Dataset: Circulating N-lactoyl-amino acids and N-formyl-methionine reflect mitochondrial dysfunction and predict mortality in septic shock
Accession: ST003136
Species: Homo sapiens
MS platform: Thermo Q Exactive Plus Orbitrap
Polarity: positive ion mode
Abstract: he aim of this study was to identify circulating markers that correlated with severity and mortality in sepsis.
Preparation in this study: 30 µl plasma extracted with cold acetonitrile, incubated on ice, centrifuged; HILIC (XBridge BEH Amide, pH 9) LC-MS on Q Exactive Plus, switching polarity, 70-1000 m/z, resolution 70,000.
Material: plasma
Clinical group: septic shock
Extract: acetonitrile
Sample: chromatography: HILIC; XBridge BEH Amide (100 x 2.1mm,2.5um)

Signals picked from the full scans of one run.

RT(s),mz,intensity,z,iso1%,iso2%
263,231.084,3.5e5,-,-,-
263,344.158,3.4e5,-,-,-
263,597.363,2.6e5,1,36,-
263,659.336,2.4e5,-,-,-
263,152.070,2.4e5,-,-,-
263,380.229,1.5e5,-,-,-
263,413.018,1.3e5,-,-,-
263,543.280,1.1e5,-,-,-
263,421.331,8.7e4,-,-,-
263,350.082,8.6e4,-,-,-
263,561.342,8.6e4,-,-,-
263,485.276,6.5e4,-,-,-
263,367.300,5.9e4,-,-,-
263,610.359,5.6e4,-,-,-
264,284.064,9.6e5,1,10,8
264,769.365,7.6e5,1,46,-
264,100.076,6.6e5,-,-,-
264,746.468,5.6e5,1,43,14
264,771.381,4.4e5,1,44,11
264,165.014,3.6e5,-,-,-
264,322.176,3.0e5,1,15,-
264,791.348,2.2e5,1,39,-
264,140.038,2.1e5,-,-,-
264,305.087,2.0e5,-,-,-
264,327.069,1.7e5,-,-,-
264,228.994,1.6e5,-,-,-
264,132.119,1.5e5,-,-,-
264,793.362,1.2e5,-,-,-
264,481.218,1.2e5,-,-,-
264,305.150,1.2e5,-,-,-
264,240.084,1.2e5,-,-,-
264,135.044,1.1e5,-,-,-
264,243.134,9.0e4,-,-,-
264,200.092,8.2e4,-,-,-
264,343.163,7.7e4,-,-,-
264,697.305,7.5e4,-,-,-
264,279.134,7.3e4,-,-,-
264,604.313,7.2e4,-,-,-
264,259.069,7.1e4,-,-,-
264,223.169,6.2e4,-,-,-
264,174.124,5.8e4,-,-,-
264,317.150,4.8e4,-,-,-
265,132.107,1.1e6,-,-,-
265,319.165,1.1e6,1,16,-
265,221.092,6.7e5,-,-,-
265,321.181,6.2e5,1,14,7
265,132.109,3.1e5,-,-,-
265,450.260,2.9e5,-,-,-
265,452.276,2.3e5,-,-,-
265,237.087,1.7e5,-,-,-
265,243.074,1.6e5,-,-,-
265,341.147,1.0e5,-,-,-
265,330.158,9.9e4,-,-,-
265,162.020,7.8e4,-,-,-
265,348.238,7.3e4,-,-,-
265,692.321,5.0e4,-,-,-
265,274.165,4.9e4,-,-,-
265,175.087,4.9e4,-,-,-
267,132.098,8.9e5,-,-,-
267,176.066,8.5e5,1,9,-
267,132.097,8.5e5,-,-,-
267,158.081,3.4e5,-,-,-
267,675.324,3.2e5,1,37,26
267,132.110,2.4e5,-,-,-
267,237.019,2.3e5,-,-,-
267,188.128,1.9e5,-,-,-
267,275.124,1.8e5,-,-,-
267,608.344,1.6e5,1,32,-
267,171.113,1.4e5,-,-,-
267,197.078,1.3e5,-,-,-
267,392.095,1.2e5,-,-,-
267,115.075,1.0e5,-,-,-
267,329.142,1.0e5,-,-,-
267,341.098,9.9e4,-,-,-
267,127.050,6.1e4,-,-,-
267,82.065,5.8e4,-,-,-
267,759.572,5.5e4,-,-,-
268,148.097,1.2e6,-,-,-
268,172.097,7.8e5,1,7,-
268,215.103,7.1e5,1,11,-
268,157.072,4.6e5,-,-,-
268,179.054,2.9e5,-,-,-
268,353.192,2.6e5,-,-,-
268,132.152,2.3e5,-,-,-
268,324.080,2.2e5,-,-,-
268,297.106,1.7e5,-,-,-
268,156.065,1.6e5,-,-,-
268,195.028,1.4e5,-,-,-
268,155.082,1.4e5,-,-,-
268,194.079,1.3e5,-,-,-
268,131.083,1.2e5,-,-,-
268,453.270,1.1e5,-,-,-
268,255.134,8.5e4,-,-,-
268,73.076,7.7e4,-,-,-
268,203.081,7.6e4,-,-,-
268,234.024,7.4e4,-,-,-
268,486.173,6.4e4,-,-,-
268,128.107,6.3e4,-,-,-
268,660.331,5.3e4,-,-,-
268,300.144,4.5e4,-,-,-
269,182.081,1.1e6,1,11,-
269,204.087,1.1e6,1,8,-
269,164.071,8.2e5,1,10,-
269,346.174,4.8e5,1,17,-
269,192.123,4.7e5,-,-,-
269,186.112,4.6e5,-,-,-
269,186.076,4.1e5,1,10,-
269,206.040,3.8e5,-,-,-
269,129.102,3.6e5,-,-,-
269,455.286,2.6e5,-,-,-
269,324.192,1.6e5,-,-,-
269,277.116,7.9e4,-,-,-
269,228.178,7.1e4,-,-,-
269,489.180,5.7e4,-,-,-
270,162.076,4.7e5,-,-,-
270,184.058,4.1e5,-,-,-
270,199.058,1.9e5,-,-,-
270,415.114,1.8e5,-,-,-
270,74.071,1.4e5,-,-,-
270,96.044,7.3e4,-,-,-
271,128.071,7.6e5,-,-,-
271,87.063,7.1e5,-,-,-
271,160.097,6.4e5,-,-,-
271,277.176,5.0e5,-,-,-
271,162.112,4.7e5,-,-,-
271,187.058,3.8e5,-,-,-
271,230.139,2.9e5,-,-,-
271,184.037,2.6e5,-,-,-
271,75.055,2.2e5,-,-,-
271,465.169,1.9e5,-,-,-
271,191.139,1.6e5,-,-,-
271,120.102,1.1e5,-,-,-
271,99.067,9.6e4,-,-,-
271,321.976,9.5e4,-,-,-
271,235.071,9.3e4,-,-,-
271,98.071,9.0e4,-,-,-
271,192.102,8.6e4,-,-,-
271,147.022,8.0e4,-,-,-
271,127.087,7.3e4,-,-,-
271,136.048,5.4e4,-,-,-
271,245.113,5.3e4,-,-,-
271,446.135,5.3e4,-,-,-
271,362.147,5.0e4,-,-,-
271,307.005,4.7e4,-,-,-
271,335.104,4.6e4,-,-,-
273,114.055,9.3e5,-,-,-
273,194.022,8.7e5,-,-,-
273,102.055,8.6e5,-,-,-
273,132.066,6.2e5,-,-,-
273,215.064,4.9e5,-,-,-
273,148.043,4.6e5,-,-,-
273,154.047,3.5e5,-,-,-
273,217.118,3.3e5,-,-,-
273,359.124,3.2e5,-,-,-
273,162.014,3.2e5,-,-,-
273,102.037,3.1e5,-,-,-
273,144.066,3.1e5,-,-,-
273,302.196,2.8e5,1,17,-
273,104.992,2.5e5,-,-,-
273,295.132,2.3e5,-,-,-
273,430.161,2.1e5,1,26,-
273,243.140,1.9e5,-,-,-
273,220.151,1.7e5,-,-,-
273,126.055,1.7e5,-,-,-
273,239.100,1.5e5,-,-,-
273,151.055,1.5e5,-,-,-
273,137.071,1.3e5,-,-,-
273,371.148,1.3e5,-,-,-
273,159.065,1.2e5,-,-,-
273,189.123,9.8e4,-,-,-
273,231.038,9.8e4,-,-,-
273,89.071,8.6e4,-,-,-
273,386.125,8.5e4,-,-,-
273,288.087,8.5e4,-,-,-
273,183.077,7.2e4,-,-,-
273,204.044,6.8e4,-,-,-
273,375.098,6.8e4,-,-,-
273,216.171,6.6e4,-,-,-
273,202.994,6.3e4,-,-,-
273,263.056,6.1e4,-,-,-
273,265.116,5.6e4,-,-,-
273,113.071,5.5e4,-,-,-
273,457.161,4.7e4,-,-,-
273,96.922,4.6e4,-,-,-
274,157.061,1.1e6,-,-,-
274,200.128,1.0e6,1,10,-
274,122.081,1.0e6,1,5,-
274,222.097,8.6e5,1,10,7
274,175.071,6.7e5,-,-,-
274,85.028,4.4e5,-,-,-
274,178.090,4.3e5,-,-,-
274,151.058,3.7e5,-,-,-
274,161.063,3.4e5,-,-,-
274,87.026,3.2e5,-,-,-
274,228.117,3.2e5,-,-,-
274,262.069,2.8e5,-,-,-
274,247.079,2.6e5,-,-,-
274,251.075,2.2e5,-,-,-
274,234.087,1.7e5,-,-,-
274,190.009,1.3e5,-,-,-
274,265.091,1.3e5,-,-,-
274,222.155,1.3e5,-,-,-
274,501.198,9.3e4,-,-,-
274,188.035,9.1e4,-,-,-
274,377.011,8.6e4,-,-,-
274,283.140,8.4e4,-,-,-
274,161.071,6.9e4,-,-,-
274,97.040,6.9e4,-,-,-
274,265.999,6.2e4,-,-,-
274,334.137,6.0e4,-,-,-
274,276.025,5.4e4,-,-,-
275,306.002,6.0e5,-,-,-
275,224.113,4.4e5,-,-,-
275,769.365,3.8e5,1,45,-
275,433.071,2.5e5,-,-,-
275,284.020,2.3e5,-,-,-
275,196.985,1.8e5,-,-,-
275,163.053,1.7e5,-,-,-
275,606.328,1.6e5,-,-,-
275,141.066,1.5e5,-,-,-
275,195.113,1.0e5,-,-,-
275,147.077,4.6e4,-,-,-
276,281.076,5.3e5,-,-,-
276,104.103,4.5e5,-,-,-
276,587.296,2.4e5,-,-,-
276,104.101,2.4e5,-,-,-
276,610.358,1.8e5,-,-,-
276,104.118,1.1e5,-,-,-
277,258.144,1.1e5,-,-,-
277,627.168,7.6e4,-,-,-
277,107.967,6.5e4,-,-,-
277,367.150,6.5e4,-,-,-
277,344.207,5.9e4,-,-,-
279,154.084,7.4e5,-,-,-
279,297.178,7.3e5,-,-,-
279,182.058,5.9e5,-,-,-
279,350.121,5.3e5,1,16,-
279,273.121,5.0e5,-,-,-
279,328.139,4.7e5,1,20,-
279,260.149,2.7e5,-,-,-
279,292.150,1.4e5,-,-,-
279,335.217,1.0e5,-,-,-
279,82.945,9.5e4,-,-,-
279,118.789,7.7e4,-,-,-
279,117.390,7.5e4,-,-,-
280,128.953,4.1e5,-,-,-
280,317.207,3.1e5,-,-,-
280,343.222,2.5e5,-,-,-
280,334.159,2.3e5,-,-,-
280,194.045,1.6e5,-,-,-
280,262.178,1.3e5,-,-,-
280,364.252,1.3e5,-,-,-
280,236.162,1.1e5,-,-,-
280,789.330,9.2e4,-,-,-
281,118.092,1.0e6,1,10,94
281,118.079,5.8e5,-,-,-
281,767.350,5.1e5,1,47,-
281,118.094,3.8e5,-,-,-
281,203.150,3.5e5,-,-,-
281,408.074,3.5e5,-,-,-
281,152.068,1.8e5,-,-,-
281,613.094,1.3e5,-,-,-
281,189.069,1.1e5,-,-,-
281,200.004,7.3e4,-,-,-
282,190.107,5.5e5,-,-,-
282,611.343,3.1e5,1,35,19
282,144.122,2.7e5,-,-,-
282,356.141,2.0e5,-,-,-
282,102.055,1.9e5,-,-,-
282,110.071,1.9e5,-,-,-
282,157.975,1.9e5,-,-,-
282,245.948,1.6e5,-,-,-
282,693.362,1.6e5,1,56,-
282,326.087,1.5e5,-,-,-
282,223.966,1.2e5,-,-,-
282,184.047,9.1e4,-,-,-
282,366.095,8.9e4,-,-,-
282,638.052,8.0e4,-,-,-
282,185.004,7.3e4,-,-,-
282,314.147,6.4e4,-,-,-
282,249.085,6.3e4,-,-,-
283,178.086,7.7e5,-,-,-
283,177.135,7.1e5,-,-,-
283,233.063,5.8e5,-,-,-
283,190.155,5.1e5,-,-,-
283,433.031,4.4e5,-,-,-
283,413.083,3.0e5,-,-,-
283,132.044,2.3e5,-,-,-
283,609.327,2.2e5,1,33,-
283,243.984,2.2e5,-,-,-
283,148.114,1.7e5,-,-,-
283,449.005,1.4e5,-,-,-
283,631.310,1.3e5,-,-,-
283,141.041,1.1e5,-,-,-
283,223.055,1.0e5,-,-,-
283,306.030,9.9e4,-,-,-
283,267.059,9.3e4,-,-,-
283,412.087,8.7e4,-,-,-
283,339.192,8.5e4,-,-,-
283,633.325,7.9e4,-,-,-
283,213.160,5.3e4,-,-,-
283,323.000,4.7e4,-,-,-
284,175.108,7.4e5,-,-,-
284,228.010,6.2e5,-,-,-
284,427.024,5.5e5,1,14,-
284,258.109,4.8e5,-,-,-
284,307.026,4.2e5,-,-,-
284,293.057,3.7e5,-,-,-
284,271.075,1.8e5,-,-,-
284,720.298,1.4e5,-,-,-
284,616.070,8.4e4,-,-,-
284,311.037,8.0e4,-,-,-
284,698.316,7.5e4,-,-,-
284,172.083,7.0e4,-,-,-
284,308.197,6.1e4,-,-,-
284,389.067,5.7e4,-,-,-
286,539.187,1.0e6,1,27,-
286,204.063,9.5e5,-,-,-
286,396.069,8.5e5,-,-,-
286,375.140,6.9e5,1,17,-
286,118.065,5.9e5,-,-,-
286,344.158,5.4e5,-,-,-
286,799.110,4.1e5,-,-,-
286,402.077,3.2e5,-,-,-
286,126.066,2.9e5,-,-,-
286,206.028,2.9e5,-,-,-
286,164.071,2.8e5,-,-,-
286,417.161,2.7e5,-,-,-
286,438.235,2.4e5,-,-,-
286,277.212,2.2e5,-,-,-
286,351.062,1.8e5,-,-,-
286,251.196,1.7e5,-,-,-
286,226.045,1.6e5,-,-,-
286,665.316,1.5e5,1,53,-
286,116.107,1.4e5,-,-,-
286,237.087,1.3e5,-,-,-
286,363.155,1.2e5,-,-,-
286,364.043,1.2e5,-,-,-
286,370.051,1.1e5,-,-,-
286,455.179,9.6e4,-,-,-
286,358.113,9.0e4,-,-,-
286,309.031,7.5e4,-,-,-
286,234.088,5.8e4,-,-,-
286,289.071,4.7e4,-,-,-
287,95.049,9.4e5,-,-,-
287,407.075,4.9e5,-,-,-
287,196.023,4.8e5,-,-,-
287,390.105,4.7e5,-,-,-
287,121.065,4.7e5,-,-,-
287,183.078,4.4e5,-,-,-
287,286.128,3.1e5,-,-,-
287,320.197,3.0e5,-,-,-
287,107.049,2.5e5,-,-,-
287,507.161,2.3e5,-,-,-
287,148.047,2.1e5,-,-,-
287,103.054,1.8e5,-,-,-
287,201.160,1.7e5,-,-,-
287,565.261,1.7e5,-,-,-
287,137.060,1.7e5,-,-,-
287,503.250,1.6e5,-,-,-
287,416.166,1.1e5,-,-,-
287,281.030,1.1e5,-,-,-
287,194.102,1.0e5,-,-,-
287,331.226,9.6e4,-,-,-
287,406.079,9.2e4,-,-,-
287,223.108,9.0e4,-,-,-
287,135.081,8.6e4,-,-,-
287,657.312,7.6e4,-,-,-
287,115.087,7.2e4,-,-,-
287,117.066,6.3e4,-,-,-
287,115.070,5.3e4,-,-,-
288,104.112,6.1e5,-,-,-
288,118.067,4.4e5,-,-,-
288,241.079,3.3e5,-,-,-
288,166.087,3.0e5,-,-,-
288,224.113,2.6e5,-,-,-
288,147.076,2.4e5,-,-,-
288,104.113,2.1e5,-,-,-
288,268.090,1.9e5,-,-,-
288,216.027,1.6e5,-,-,-
288,101.071,1.1e5,-,-,-
288,109.065,1.1e5,-,-,-
288,219.098,9.6e4,-,-,-
288,625.322,8.4e4,-,-,-
288,360.131,7.3e4,-,-,-
288,247.106,6.3e4,-,-,-
288,188.070,5.3e4,-,-,-
289,372.066,1.2e6,-,-,-
289,337.176,8.1e5,1,19,-
289,196.108,7.2e5,-,-,-
289,387.150,5.2e5,-,-,-
289,160.037,3.7e5,-,-,-
289,418.186,2.9e5,1,34,-
289,206.150,2.3e5,-,-,-
289,203.049,2.1e5,-,-,-
289,139.052,2.1e5,-,-,-
289,242.113,1.9e5,-,-,-
289,94.065,1.1e5,-,-,-
289,765.333,9.1e4,-,-,-
289,209.092,5.2e4,-,-,-
